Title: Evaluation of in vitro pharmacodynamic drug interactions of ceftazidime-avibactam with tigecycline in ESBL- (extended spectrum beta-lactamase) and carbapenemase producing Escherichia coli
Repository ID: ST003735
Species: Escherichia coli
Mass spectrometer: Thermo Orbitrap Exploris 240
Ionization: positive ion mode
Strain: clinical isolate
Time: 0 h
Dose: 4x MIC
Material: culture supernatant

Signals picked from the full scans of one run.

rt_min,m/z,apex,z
5.47,421.1603,2.2e6,1
5.47,350.1473,9.7e5,-
5.47,433.2764,8.3e5,-
5.47,457.2632,8.2e5,-
5.47,297.1553,7.6e5,-
5.47,228.4185,7.5e5,-
5.47,84.0806,7.3e5,-
5.47,605.3864,6.6e5,-
5.47,738.3542,6.5e5,-
5.49,116.0817,3.3e6,-
5.49,566.3211,2.5e6,1
5.49,318.1971,1.9e6,-
5.49,384.1584,1.9e6,-
5.49,677.4068,1.7e6,1
5.49,156.0420,1.4e6,-
5.49,634.3437,1.3e6,-
5.49,132.1229,1.3e6,-
5.49,603.3702,7.5e5,-
5.49,430.2738,7.0e5,-
5.49,596.3757,7.0e5,-
5.50,612.3591,1.7e6,1
5.50,226.1467,9.4e5,-
5.50,537.3388,6.8e5,-
5.52,233.1606,4.2e6,1
5.52,86.0949,1.6e6,-
5.52,226.1481,1.2e6,-
5.52,221.0919,1.0e6,-
5.53,429.2704,2.5e6,-
5.53,574.3439,7.0e5,-
5.53,398.1684,6.4e5,-
5.55,90.0548,4.2e6,1
5.55,585.3599,8.6e5,1
5.55,467.2610,6.7e5,1
5.56,209.1283,5.7e6,1
5.56,394.1971,2.0e6,1
5.56,575.3215,1.9e6,1
5.56,490.1849,1.5e6,1
5.56,640.4019,8.6e5,1
5.56,505.2765,6.4e5,-
5.58,212.1392,1.9e6,-
5.58,511.2505,1.8e6,1
5.58,227.1520,1.6e6,-
5.58,159.0762,1.1e6,-
5.58,588.3021,9.9e5,1
5.58,322.1759,8.0e5,-
5.59,226.1587,2.3e6,-
5.59,343.2337,1.5e6,1
5.59,669.3597,1.1e6,1
5.63,444.2125,6.4e6,1
5.63,596.3394,2.4e6,1
5.64,373.1602,2.3e6,1
5.64,182.0810,1.2e6,-
5.64,589.3223,1.2e6,1
5.66,521.2601,1.1e6,1
5.66,344.1925,1.0e6,-
5.66,644.3313,9.7e5,1
5.66,408.2127,8.3e5,-
5.66,219.0763,7.5e5,-
5.67,379.2053,7.3e5,-
5.70,118.0892,2.0e6,-
5.70,228.1058,7.2e5,-
5.70,118.1034,7.1e5,-
5.72,452.2499,3.8e6,1
5.72,488.3186,2.0e6,-
5.72,132.0992,7.6e5,-
5.73,358.1607,1.4e6,1
5.73,255.1583,1.1e6,-
5.73,119.0831,9.8e5,-
5.73,118.0689,7.5e5,-
5.75,227.1024,5.6e6,-
5.75,74.0599,8.5e5,-
5.76,454.2656,1.2e6,1
5.78,377.1849,8.3e5,-
5.79,215.1314,6.3e6,-
5.79,314.2184,5.8e6,1
5.79,329.1493,2.0e6,-
5.79,236.1683,1.8e6,-
5.79,106.0498,6.3e5,-
5.81,431.2974,3.3e6,1
5.83,216.1359,7.5e6,1
5.83,237.1233,6.6e6,-
5.83,546.3492,5.2e6,-
5.83,378.2020,3.8e6,-
5.83,215.0947,2.9e6,-
5.83,319.2054,2.4e6,-
5.83,577.2973,1.7e6,1
5.83,215.1792,1.6e6,1
5.83,320.1636,8.9e5,-
5.83,228.4186,7.7e5,-
5.84,70.0638,5.1e6,1
5.84,356.1580,1.5e6,-
5.84,340.1840,1.1e6,-
5.84,592.3333,8.9e5,1
5.84,256.1653,6.4e5,-
5.86,441.2341,2.8e6,-
5.86,543.2656,1.0e6,-
5.87,329.1341,2.0e6,1
5.87,238.1264,8.6e5,-
5.87,253.0947,6.6e5,-
5.89,215.1471,5.9e6,1
5.89,374.2283,5.4e6,1
5.89,215.1297,3.4e6,1
5.89,588.3596,2.1e6,1
5.89,502.3232,1.9e6,1
5.89,169.1334,1.7e6,-
5.89,403.2549,1.1e6,-
5.89,447.2236,1.1e6,1
5.89,603.3705,9.5e5,1
5.90,90.0548,3.8e6,-
5.90,141.0657,3.1e6,1
5.90,288.1915,1.9e6,1
5.90,500.2235,1.7e6,1
5.90,348.2027,1.3e6,1
5.90,76.0756,1.1e6,-
5.90,611.3754,1.1e6,-
5.92,182.0811,1.7e6,-
5.92,324.1319,7.5e5,-
5.93,500.3076,3.5e6,1
5.93,566.3179,1.9e6,1
5.93,574.3439,1.8e6,1
5.93,136.0757,1.4e6,-
5.93,352.1866,1.2e6,-
5.93,512.2710,7.6e5,-
5.95,495.2810,3.7e6,1
5.95,76.0756,2.2e6,-
5.95,429.2705,2.1e6,-
5.95,302.1497,1.9e6,1
5.95,559.3442,1.1e6,-
5.95,617.3861,1.0e6,1
5.95,273.1556,8.3e5,-
5.95,554.3177,7.9e5,-
5.95,312.1317,7.0e5,-
5.95,370.1736,6.7e5,-
5.96,488.3075,4.4e6,1
5.96,274.1760,4.2e6,1
5.96,397.2444,2.7e6,1
5.96,630.3160,1.4e6,1
5.96,547.3529,1.2e6,1
5.96,497.2601,1.2e6,1
5.96,144.1018,9.2e5,-
5.96,61.0104,6.8e5,-
5.96,427.2549,6.6e5,-
5.98,471.2810,5.3e6,-
5.98,129.1021,1.0e6,-
5.98,383.1924,7.5e5,-
5.98,623.3424,7.4e5,1
5.98,217.0970,7.2e5,-
5.98,213.1598,6.7e5,-
5.99,357.2130,4.8e6,1
5.99,131.1178,2.4e6,-
5.99,344.1451,9.1e5,-
5.99,395.1689,6.8e5,-
5.99,379.1949,6.6e5,-
6.01,156.0720,5.5e6,-
6.01,578.3212,3.1e6,1
6.01,248.1076,1.7e6,-
6.01,603.3168,9.5e5,-
6.01,681.3842,8.0e5,-
6.01,706.3799,7.3e5,-
6.01,601.2644,6.2e5,-
6.03,61.0105,1.9e6,-
6.03,543.3132,1.5e6,1
6.03,248.1105,1.5e6,-
6.03,355.1612,1.1e6,-
6.03,643.3476,9.5e5,1
6.03,150.0534,7.8e5,-
6.03,150.0646,7.0e5,-
6.03,61.7782,7.0e5,-
6.03,461.2424,6.7e5,-
6.04,201.1233,6.7e6,1
6.04,699.3406,5.9e6,1
6.04,173.1283,5.1e6,1
6.04,471.2922,2.3e6,1
6.04,358.1608,2.0e6,1
6.04,376.1534,1.3e6,-
6.06,721.3225,2.4e6,1
6.06,150.0540,2.1e6,-
6.06,709.3789,8.6e5,-
6.06,737.2966,8.4e5,1
6.06,566.3001,7.4e5,-
6.06,247.0965,6.2e5,-
6.07,372.1561,5.6e6,1
6.07,655.3144,4.0e6,1
6.07,511.2870,3.0e6,1
6.07,677.2962,2.0e6,1
6.07,150.0613,2.0e6,-
6.07,472.2845,1.5e6,-
6.07,74.0599,9.6e5,-
6.07,224.1392,7.9e5,-
6.07,424.2187,6.9e5,-
6.09,520.2795,6.5e6,1
6.09,344.1038,5.4e6,1
6.09,532.2796,2.7e6,1
6.09,575.3215,2.3e6,1
6.09,531.2953,1.6e6,1
6.09,138.0548,1.6e6,-
6.09,611.2883,1.6e6,-
6.09,157.0970,1.3e6,-
6.09,628.3005,9.2e5,-
6.09,633.2700,8.1e5,-
